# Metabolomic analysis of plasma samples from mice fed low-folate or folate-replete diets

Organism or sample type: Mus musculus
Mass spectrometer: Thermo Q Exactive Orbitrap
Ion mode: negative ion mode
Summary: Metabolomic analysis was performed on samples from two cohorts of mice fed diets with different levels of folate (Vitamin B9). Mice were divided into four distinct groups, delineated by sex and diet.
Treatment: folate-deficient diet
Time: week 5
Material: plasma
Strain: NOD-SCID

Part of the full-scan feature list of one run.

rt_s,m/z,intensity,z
102,757.563,2.1e5,-
102,784.591,2.1e5,1
102,285.223,1.8e5,-
102,471.349,1.7e5,-
102,224.179,1.6e5,-
102,130.931,1.3e5,-
102,897.607,1.1e5,-
102,782.574,1.1e5,-
102,828.580,1.1e5,-
102,386.238,1.0e5,-
102,91.289,8.8e4,-
103,196.985,3.2e5,-
103,449.365,2.5e5,-
103,443.317,2.4e5,1
103,739.515,2.3e5,-
103,205.160,2.3e5,-
103,722.517,2.0e5,-
103,761.551,2.0e5,1
103,70.314,1.6e5,-
103,210.163,1.5e5,-
103,860.608,1.4e5,-
103,390.241,1.3e5,-
103,446.336,1.1e5,-
103,483.274,1.0e5,-
103,98.508,9.8e4,-
103,816.580,9.5e4,-
103,728.527,9.4e4,-
103,724.504,8.8e4,-
104,223.029,2.8e5,-
104,319.229,2.8e5,-
104,417.302,2.4e5,-
104,750.550,2.2e5,-
104,421.333,1.7e5,-
104,566.328,1.6e5,-
104,94.180,1.4e5,-
104,477.396,1.4e5,-
104,449.151,1.3e5,-
104,218.986,1.1e5,-
104,71.013,1.0e5,-
104,311.287,1.0e5,-
104,321.244,9.9e4,-
104,571.168,9.6e4,-
104,795.563,9.0e4,-
105,612.392,3.1e5,-
105,222.163,2.5e5,2
105,209.155,2.3e5,-
105,610.376,2.3e5,-
105,239.202,1.9e5,-
105,293.213,1.7e5,-
105,264.161,1.6e5,-
105,526.295,1.5e5,-
105,788.553,1.4e5,-
105,123.056,1.4e5,-
105,509.290,1.3e5,-
105,730.482,1.0e5,-
105,415.286,9.9e4,-
105,96.735,8.4e4,-
105,754.543,7.7e4,-
106,248.081,3.1e5,-
106,291.626,2.1e5,-
106,700.504,2.1e5,-
106,765.532,2.1e5,-
106,463.344,2.0e5,-
106,265.218,1.6e5,-
106,196.147,1.4e5,-
106,223.134,1.3e5,-
106,223.673,1.1e5,-
106,233.184,9.3e4,-
106,225.796,6.8e4,-
108,213.186,3.1e5,-
108,630.343,3.0e5,-
108,291.037,2.8e5,-
108,255.342,2.0e5,-
108,231.168,2.0e5,-
108,715.515,1.7e5,-
108,267.197,1.6e5,-
108,281.374,1.4e5,-
108,279.358,1.4e5,-
108,389.271,1.1e5,-
108,208.147,9.3e4,-
109,448.275,1.4e5,-
109,587.368,1.4e5,-
109,482.240,1.3e5,-
109,91.178,1.3e5,-
109,337.239,1.2e5,-
109,296.232,1.1e5,-
109,393.302,9.9e4,-
109,616.472,7.3e4,-
110,125.900,3.2e5,-
110,221.155,3.0e5,-
110,619.292,2.9e5,-
110,313.239,2.9e5,-
110,598.374,2.8e5,-
110,267.161,2.1e5,-
110,419.318,2.0e5,1
110,339.255,1.9e5,-
110,483.252,1.9e5,-
110,211.171,1.8e5,-
110,490.295,1.6e5,-
110,603.465,1.2e5,-
